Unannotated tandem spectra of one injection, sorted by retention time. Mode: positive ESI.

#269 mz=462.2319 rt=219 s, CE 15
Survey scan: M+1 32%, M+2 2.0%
153.019:100 289.071:82 163.040:30 145.028:9 287.055:9 462.231:9 135.043:9 117.034:7 290.072:6 179.036:6 154.022:5 135.047:5 164.043:4 123.043:4 219.029:3 197.062:3 161.059:3 137.976:2

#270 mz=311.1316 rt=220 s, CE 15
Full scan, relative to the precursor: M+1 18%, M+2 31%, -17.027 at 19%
209.876:100 244.112:86 175.033:71 205.099:71 210.871:69 209.870:62 242.068:59 159.082:58 228.882:55 227.885:52 259.136:52 205.064:50 234.101:50 252.898:46 163.997:43 169.088:42 171.061:42 174.899:42

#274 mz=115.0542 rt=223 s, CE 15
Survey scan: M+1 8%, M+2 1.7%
103.054:100 115.052:88

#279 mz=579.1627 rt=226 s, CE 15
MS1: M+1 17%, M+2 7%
178.032:100 191.065:47 579.166:45 468.183:41 551.340:39 187.047:37 405.116:33 334.378:33 532.121:33 180.044:30 232.050:30 344.082:26 361.123:25 327.065:23 535.410:23 513.986:22 405.134:22 317.032:21

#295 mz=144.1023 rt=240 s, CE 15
102.953:100 105.073:83 144.104:75

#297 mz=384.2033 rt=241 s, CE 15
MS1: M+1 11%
384.202:100 131.086:13 191.145:11 180.212:10 271.961:10 373.033:9 316.044:9 186.974:9 176.040:8 318.201:7 105.067:7 378.813:7 303.094:7 360.376:7 252.048:7 274.940:7 147.998:6 304.866:6

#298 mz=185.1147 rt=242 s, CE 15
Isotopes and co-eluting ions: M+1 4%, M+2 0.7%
115.055:100 152.106:67 170.994:66 146.094:61 180.025:59 141.069:59 132.902:58 129.893:51 145.063:49 174.859:49 174.066:44 174.843:44 105.070:41 169.077:41

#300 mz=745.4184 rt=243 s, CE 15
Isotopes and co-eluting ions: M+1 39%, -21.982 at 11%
745.415:100 442.463:10 578.676:10 666.991:9 374.871:9 228.981:8 585.063:7 668.189:7 304.676:6 543.812:5 232.955:4 355.171:4 377.148:4 276.054:4 303.021:4 612.911:4 440.130:4 444.425:4

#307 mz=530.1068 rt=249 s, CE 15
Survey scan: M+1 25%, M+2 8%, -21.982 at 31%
354.077:100 355.081:28 356.076:8 530.110:5 530.099:3 178.030:2 235.095:2 298.768:2 396.952:2 473.556:2 319.094:1 357.079:1 182.233:1 222.962:1 233.133:1 355.178:1 191.039:1 255.285:1

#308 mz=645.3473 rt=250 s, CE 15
401.007:100 369.441:75 616.332:72 402.011:70 645.345:68 609.343:67 547.076:66 572.914:63 591.962:58 117.053:52 175.122:49 307.165:49 549.936:47 604.363:46 348.883:44 567.113:44 617.533:44 203.957:43

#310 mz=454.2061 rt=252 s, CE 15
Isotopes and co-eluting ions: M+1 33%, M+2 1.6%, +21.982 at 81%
278.178:100 278.170:31 279.176:22 209.047:22 165.024:21 193.085:19 256.127:16 441.254:15 227.058:14 202.077:14 379.113:13 149.062:12 334.148:12 207.083:11 252.012:10 338.664:10 135.978:10 263.048:10

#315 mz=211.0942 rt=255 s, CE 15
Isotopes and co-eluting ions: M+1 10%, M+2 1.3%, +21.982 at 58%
130.959:100 128.065:95 167.086:78 169.921:73 198.140:62 167.075:59 197.062:54 187.917:54 131.929:51 141.073:51 198.037:49 117.071:46

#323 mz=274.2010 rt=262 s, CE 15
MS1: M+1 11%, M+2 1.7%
133.912:100 262.102:64 126.969:62 151.924:55 125.916:47 148.908:47 108.061:45 132.901:37 167.915:34 157.990:33 193.057:31 174.902:30 191.941:25 129.080:24 218.076:23 191.109:22 129.915:21 181.099:21

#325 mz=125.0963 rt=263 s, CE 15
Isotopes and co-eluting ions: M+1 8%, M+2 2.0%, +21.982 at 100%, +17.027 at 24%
117.060:100

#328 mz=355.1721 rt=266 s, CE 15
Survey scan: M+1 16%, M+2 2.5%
278.116:100 355.173:70 125.991:58 234.087:54 278.122:52 141.940:49 185.024:46 252.107:45 207.091:44 251.147:40 298.104:39 235.100:39 127.980:38 305.136:38 198.121:35 180.072:34 134.102:33 109.983:32

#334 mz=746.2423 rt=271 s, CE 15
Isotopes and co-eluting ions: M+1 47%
266.061:100 292.077:92 400.082:90 401.086:89 403.088:70 279.069:61 326.080:57 310.087:55 284.071:49 364.169:43 194.040:39 224.047:35 267.066:35 383.082:34 297.078:31 147.998:30 382.070:29 135.117:29

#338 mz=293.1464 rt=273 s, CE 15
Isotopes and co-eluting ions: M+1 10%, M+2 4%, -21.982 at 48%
115.053:100 197.080:82 182.060:54 187.078:44 167.918:43 161.024:42 105.031:36 279.209:35 209.072:34 174.902:33 209.873:31 215.084:31 154.059:30 183.121:30 218.070:29 169.087:28 170.997:28 182.926:28

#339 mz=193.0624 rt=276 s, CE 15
181.091:100 119.086:98 166.076:86 166.069:70 171.151:65 135.042:60 113.941:59 106.075:58 113.964:48 138.068:48 154.062:48

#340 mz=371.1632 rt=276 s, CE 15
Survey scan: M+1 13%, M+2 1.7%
189.001:100 234.092:82 197.938:74 345.054:60 314.081:55 196.004:49 119.016:48 121.027:46 146.070:46 276.910:46 296.067:46 177.123:45 155.034:44 226.276:43 153.975:42 154.086:42 210.878:40 221.998:40

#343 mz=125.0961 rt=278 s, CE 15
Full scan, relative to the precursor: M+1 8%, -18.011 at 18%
103.608:100

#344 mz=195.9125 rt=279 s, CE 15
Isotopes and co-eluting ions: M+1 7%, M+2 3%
135.116:100 150.043:90 144.091:74 182.051:68

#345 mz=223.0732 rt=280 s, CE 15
152.901:100 153.059:59 137.018:50 108.996:48 172.896:48 176.895:40 123.011:38 142.930:35

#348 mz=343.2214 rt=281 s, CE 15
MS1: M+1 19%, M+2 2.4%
343.217:100 343.222:48 223.829:44 182.119:40 319.688:38 112.113:35 272.988:32 290.075:29 139.955:28 251.893:28 199.147:27 252.874:27 110.974:26 144.083:26 245.081:25 264.978:24 335.890:23 117.013:22

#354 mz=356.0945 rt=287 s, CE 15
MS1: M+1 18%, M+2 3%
178.032:100 150.038:99 109.011:35 296.073:13 151.039:12 180.025:10 224.054:10 136.021:9 109.014:7 191.037:6 111.007:6 193.051:6 219.003:6 163.049:6 179.033:6 105.068:5 194.042:5 240.041:5

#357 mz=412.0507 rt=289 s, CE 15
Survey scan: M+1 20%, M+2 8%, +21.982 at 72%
150.038:100 117.058:58 178.032:42 109.011:39 180.047:35 136.023:20 124.022:18 170.064:15 152.050:12 107.049:11 196.041:9 181.048:9 179.034:8 300.204:7 329.090:7 151.041:7 149.032:6 260.015:5

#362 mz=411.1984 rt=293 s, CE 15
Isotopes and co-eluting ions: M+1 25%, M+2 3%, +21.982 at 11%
235.168:100 150.037:99 124.021:68 178.029:46 160.854:34 170.062:32 178.035:32 180.047:31 411.197:30 195.212:28 342.419:27 345.307:26 318.968:25 181.013:24 253.050:24 393.433:22 180.052:22 158.064:22

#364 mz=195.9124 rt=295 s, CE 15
155.080:100 115.965:59 124.006:47 152.986:44 140.043:37 138.953:32 159.067:32 167.080:32 115.055:31 119.073:29 141.071:27 113.963:24

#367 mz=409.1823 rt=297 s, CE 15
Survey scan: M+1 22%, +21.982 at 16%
233.150:100 234.154:17 398.938:9 307.213:6 214.830:6 265.797:6 377.862:6 388.170:5 234.161:5 250.906:5 371.059:5 237.985:5 215.136:5 353.976:4 199.020:4 229.015:4 271.064:4 336.001:4

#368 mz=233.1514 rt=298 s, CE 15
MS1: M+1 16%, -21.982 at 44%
132.905:100 149.906:80 174.128:56 151.924:47 133.912:47 133.917:44 195.912:38 186.061:29 103.005:23 133.902:21 150.914:21 136.895:19 216.939:18 119.052:17 123.081:17 151.914:14 181.144:14 134.894:13

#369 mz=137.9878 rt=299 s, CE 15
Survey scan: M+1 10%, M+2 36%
122.069:100 122.058:71

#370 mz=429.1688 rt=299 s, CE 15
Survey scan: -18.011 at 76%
304.081:100 200.071:35 305.087:20 300.132:18 289.114:17 182.061:14 190.088:14 220.172:14 212.075:13 289.855:11 189.129:11 186.094:10 228.061:10 135.044:9 223.011:9 178.085:9 220.870:9 131.072:9

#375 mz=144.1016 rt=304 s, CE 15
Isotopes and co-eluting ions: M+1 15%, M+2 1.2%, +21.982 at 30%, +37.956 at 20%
144.101:100 104.930:63

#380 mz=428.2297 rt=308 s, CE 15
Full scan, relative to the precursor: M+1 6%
180.101:100 132.081:98 218.084:98 306.093:89 283.072:74 315.965:73 174.093:63 219.089:63 321.898:63 178.032:61 362.197:60 236.047:58 192.108:56 331.403:55 188.104:53 220.099:52 250.044:52 252.166:48

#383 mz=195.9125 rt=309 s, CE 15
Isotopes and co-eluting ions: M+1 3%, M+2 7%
113.964:100 153.971:100 182.108:84 112.010:81 151.054:77 120.954:61 178.056:55 160.020:52 107.084:48 152.054:48

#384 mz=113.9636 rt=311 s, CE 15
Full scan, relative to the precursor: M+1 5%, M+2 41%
106.090:100

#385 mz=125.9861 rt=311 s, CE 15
102.047:100

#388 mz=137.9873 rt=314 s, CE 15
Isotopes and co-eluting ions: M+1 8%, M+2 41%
132.368:100 124.078:83

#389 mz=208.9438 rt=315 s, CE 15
192.097:100 167.917:87 120.954:81 149.050:70 149.907:61 137.027:55 139.126:51 127.074:38 149.902:38 175.918:34 132.905:34

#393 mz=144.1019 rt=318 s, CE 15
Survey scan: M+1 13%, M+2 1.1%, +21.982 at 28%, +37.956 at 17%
126.711:100

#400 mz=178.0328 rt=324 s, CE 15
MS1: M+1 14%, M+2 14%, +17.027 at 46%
136.023:100 165.072:85 117.119:40 134.974:27

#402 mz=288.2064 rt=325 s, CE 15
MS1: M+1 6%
144.103:100 178.856:87 114.026:81 228.133:71 131.078:61 153.018:60 288.210:60 249.037:57 159.111:55 199.157:52 177.004:49 110.966:47 190.913:47 229.877:47 129.078:45 232.032:45 284.207:45 178.820:44

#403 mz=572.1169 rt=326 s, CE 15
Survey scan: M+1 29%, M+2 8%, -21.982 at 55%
396.087:100 572.117:53 336.068:42 397.091:29 180.049:23 336.060:10 337.067:6 398.087:5 398.079:3 177.001:2 388.285:2 181.049:2 219.919:2 245.082:2 399.093:2 532.967:2 266.064:2 480.106:2

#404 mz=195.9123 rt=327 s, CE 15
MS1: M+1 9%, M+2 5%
150.038:100 121.992:77 122.995:69 154.078:63 102.969:56 133.980:54 165.070:54 113.962:51 126.048:46 156.965:43

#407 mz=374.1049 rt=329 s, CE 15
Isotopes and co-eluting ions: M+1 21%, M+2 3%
180.047:100 178.033:48 150.037:32 136.021:29 296.074:23 117.057:17 109.010:16 239.046:13 181.052:13 196.044:12 314.087:12 182.053:12 174.038:8 251.049:7 164.015:7 314.194:6 249.918:6 241.057:6

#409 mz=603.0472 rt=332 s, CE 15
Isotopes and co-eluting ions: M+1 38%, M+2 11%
180.048:100 367.999:68 117.058:60 249.962:45 369.014:38 154.817:37 191.957:37 296.069:37 260.985:37 262.969:35 145.055:33 220.958:33 191.039:33 326.999:32 561.033:29 429.995:29 204.961:28 322.981:27

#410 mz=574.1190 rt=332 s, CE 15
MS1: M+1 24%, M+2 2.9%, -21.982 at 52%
574.116:100 398.085:62 397.091:60 338.065:47 397.081:46 507.123:28 396.089:25 338.072:22 221.004:21 303.087:17 242.065:16 424.702:16 394.303:16 485.195:14 398.776:14 165.025:13 336.254:13 511.714:13

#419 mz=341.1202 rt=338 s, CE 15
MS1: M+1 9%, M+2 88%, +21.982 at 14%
273.166:100 170.093:92 286.165:92 139.006:79 232.116:75 320.202:69 218.037:67 132.902:54 164.988:54 299.717:54 225.103:54 178.029:52 183.119:52 325.107:52 141.022:50 244.115:48 281.138:48 184.018:46

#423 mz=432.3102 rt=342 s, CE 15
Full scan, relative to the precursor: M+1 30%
432.309:100 358.269:4 218.008:3 363.191:3 294.808:2 394.937:2 221.186:2 368.119:2 131.084:2 258.114:2 234.867:2 255.134:2 129.946:2 151.993:2 251.022:2 232.995:2 131.052:2 179.186:2

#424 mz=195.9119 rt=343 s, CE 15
108.087:100 113.963:49 106.009:46 116.949:31 136.075:28 136.931:28 124.052:26 106.043:23 111.948:23 141.069:23 117.932:20

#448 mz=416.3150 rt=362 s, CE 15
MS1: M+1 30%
416.316:100 161.059:1 126.127:1 298.077:1 135.081:1 157.103:1 328.380:1 156.095:1 344.301:1 211.114:1 271.169:1 248.824:1 304.218:1 150.037:1 132.075:1 330.816:1 367.104:1 161.999:1

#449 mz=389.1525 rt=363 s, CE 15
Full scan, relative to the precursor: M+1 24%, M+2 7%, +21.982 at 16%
149.024:100 260.038:87 373.120:87 178.032:75 180.049:71 150.038:62 209.052:46 152.031:39 300.118:38 211.050:37 303.087:37 121.030:35 258.043:35 108.056:34 107.086:34 145.065:32 344.117:31 182.058:30

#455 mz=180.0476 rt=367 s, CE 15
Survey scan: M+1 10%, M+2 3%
153.069:100 109.053:85 106.956:78 102.041:76 102.035:74 106.060:70 152.031:61 152.063:54 119.083:52 117.070:43 141.071:41 122.059:37 128.054:35 115.971:33

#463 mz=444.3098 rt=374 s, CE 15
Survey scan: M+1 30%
444.310:100 267.124:3 169.101:2 356.255:2 400.321:2 223.086:2 370.272:2 241.158:2 428.929:2 210.115:2 150.042:2 384.166:2 190.019:2 119.087:2 206.190:2 254.165:2 401.325:2 197.136:2

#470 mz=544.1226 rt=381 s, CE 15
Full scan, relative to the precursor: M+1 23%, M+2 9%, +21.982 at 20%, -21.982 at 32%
199.022:100 375.050:82 217.034:41 376.056:38 370.198:34 331.217:26 369.226:22 274.145:19 181.011:16 189.054:12 282.016:12 405.033:11 123.047:10 318.134:10 251.096:9 367.152:8 113.020:8 253.197:8

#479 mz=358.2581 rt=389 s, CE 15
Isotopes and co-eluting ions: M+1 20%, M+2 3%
178.032:100 150.037:44 109.011:17 179.036:10 234.114:9 151.039:6 121.064:6 124.022:4 180.027:3 284.069:3 136.021:3 284.076:2 265.264:2 161.132:2 234.044:1 180.036:1 117.059:1 146.105:1

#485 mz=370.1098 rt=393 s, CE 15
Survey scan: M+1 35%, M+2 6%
178.031:100 150.037:53 181.100:13 331.088:11 269.157:9 179.037:9 137.131:9 119.091:7 106.064:7 254.798:7 109.012:7 124.118:7 123.045:7 131.055:7 171.122:7 225.024:7 199.148:6 213.168:6

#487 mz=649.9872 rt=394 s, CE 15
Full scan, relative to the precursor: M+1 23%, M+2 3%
263.069:100 587.951:58 649.988:49 372.821:32 516.879:32 264.073:26 389.974:18 588.953:17 235.076:13 374.949:12 560.904:8 115.840:8 171.044:7 108.974:7 390.978:6 389.967:5 173.023:4 265.079:4

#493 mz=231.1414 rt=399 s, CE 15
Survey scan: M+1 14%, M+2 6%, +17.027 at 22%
143.085:100 133.065:88 178.079:86 191.073:82 130.081:78 208.020:75 173.128:71 205.063:67 135.120:65 127.052:63 132.904:61 217.161:59 119.087:57 183.067:55 165.072:53 213.195:53 151.078:51 163.072:51

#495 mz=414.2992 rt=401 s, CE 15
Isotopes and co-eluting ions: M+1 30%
178.032:100 150.036:21 150.040:21 109.010:11 191.040:11 405.086:9 239.161:8 294.140:7 296.096:7 310.324:7 237.149:6 179.035:6 221.082:5 375.107:5 311.088:5 149.060:5 180.048:5 160.124:5

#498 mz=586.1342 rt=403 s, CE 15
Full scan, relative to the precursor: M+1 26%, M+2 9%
410.103:100 180.048:30 350.085:29 343.163:29 411.113:29 586.134:18 410.116:14 351.084:13 480.870:12 518.549:12 140.069:12 586.143:11 157.103:11 411.093:11 191.109:11 194.029:10 269.231:10 171.114:9

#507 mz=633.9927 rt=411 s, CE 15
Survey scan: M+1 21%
461.323:100 633.993:22 362.175:2 544.906:1

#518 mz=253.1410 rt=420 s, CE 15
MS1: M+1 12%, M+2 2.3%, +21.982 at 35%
136.048:100 210.123:79 154.059:78 140.044:56 128.063:45 136.052:42 209.120:38 210.117:34 122.033:24 165.009:23 208.097:23 145.104:22 135.039:20 171.036:20 111.012:19 191.043:19 231.183:18 153.054:17

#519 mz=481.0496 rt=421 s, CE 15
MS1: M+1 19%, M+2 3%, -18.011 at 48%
309.205:100 250.062:73 263.095:71 246.926:58 463.036:34 221.061:30 251.066:27 307.183:22 290.954:21 307.094:20 248.082:14 247.070:13 455.733:13 464.049:13 294.091:12 191.076:11 128.104:11 173.129:11

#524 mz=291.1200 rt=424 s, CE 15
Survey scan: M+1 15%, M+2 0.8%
204.094:100 238.110:88 218.113:83 115.052:82 121.030:74 235.065:66 140.014:63 135.042:62 215.178:58 119.086:57 184.069:57 133.992:52 188.011:52 251.101:48 174.051:46 252.162:46 153.052:45 132.092:43

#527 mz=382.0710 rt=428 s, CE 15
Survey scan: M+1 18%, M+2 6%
382.072:100 354.210:5 191.954:5 133.103:4 171.114:4 291.097:4 189.161:3 244.980:3 223.107:3 164.800:3 209.857:3 303.197:3 121.103:3 151.014:3 181.160:3 206.029:3 354.106:3 144.101:3

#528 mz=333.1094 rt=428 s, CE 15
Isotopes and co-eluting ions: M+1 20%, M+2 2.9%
333.109:100 169.065:32 134.935:31 101.025:29 182.106:24 254.047:24 266.748:23 169.059:23 178.961:23 179.086:22 181.101:22 233.156:22 201.166:20 123.046:19 218.108:18 287.049:18 311.106:18 101.080:18

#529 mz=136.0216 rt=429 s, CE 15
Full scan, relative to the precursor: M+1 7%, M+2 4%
136.022:100 109.008:18 122.085:15 133.631:13 101.468:12

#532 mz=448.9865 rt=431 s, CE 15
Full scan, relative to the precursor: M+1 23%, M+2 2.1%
235.075:100 263.070:89 276.077:49 248.085:44 307.059:40 322.083:31 220.053:27 218.073:26 233.062:24 207.080:22 308.067:20 248.078:19 277.087:19 249.052:18 247.071:18 246.926:17 367.931:16 236.077:16

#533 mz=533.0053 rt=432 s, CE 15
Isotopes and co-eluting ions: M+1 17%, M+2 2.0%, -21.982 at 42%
360.215:100 357.202:74 359.221:68 533.007:65 377.214:49 528.485:45 360.204:40 356.281:37 521.682:36 159.005:32 374.782:32 306.192:30 359.258:30 360.224:30 423.709:29 199.078:27 405.011:27 452.245:26

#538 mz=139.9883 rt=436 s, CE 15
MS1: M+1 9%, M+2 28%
126.047:100 116.301:62 102.049:50 109.590:48 113.773:42

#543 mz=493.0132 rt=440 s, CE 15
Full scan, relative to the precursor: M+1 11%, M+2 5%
304.930:100 246.926:74 305.934:24 477.182:20 476.180:20 120.022:15 341.121:14 316.193:14 373.123:14 344.157:13 299.107:13 238.742:12 221.996:12 159.920:11 317.203:11 343.130:11 188.163:10 319.225:9

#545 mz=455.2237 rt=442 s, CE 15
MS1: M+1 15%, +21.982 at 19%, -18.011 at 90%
261.052:100 169.102:90 273.060:85 291.176:83 279.199:82 279.189:68 119.086:64 261.224:61 275.002:61 319.231:54 187.148:52 339.267:52 131.085:49 227.124:49 230.128:49 273.190:49 363.034:49 187.113:48

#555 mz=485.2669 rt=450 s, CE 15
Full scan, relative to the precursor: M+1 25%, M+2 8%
309.243:100 239.990:99 162.113:82 311.164:71 207.851:69 365.141:64 426.089:62 291.168:60 117.051:56 269.920:54 421.260:53 301.992:46 476.838:46 301.360:43 325.162:43 224.913:40 311.253:40 441.297:40

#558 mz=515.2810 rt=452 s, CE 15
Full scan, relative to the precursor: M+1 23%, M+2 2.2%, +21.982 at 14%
339.251:100 340.257:14 340.250:12 380.316:11 515.280:9 341.204:8 498.282:7 382.809:7 341.262:6 473.284:5 339.292:4 342.264:4 261.843:4 193.092:4 242.205:4 452.245:4 384.106:4 497.268:4

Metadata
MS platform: Waters SYNAPT G2-S
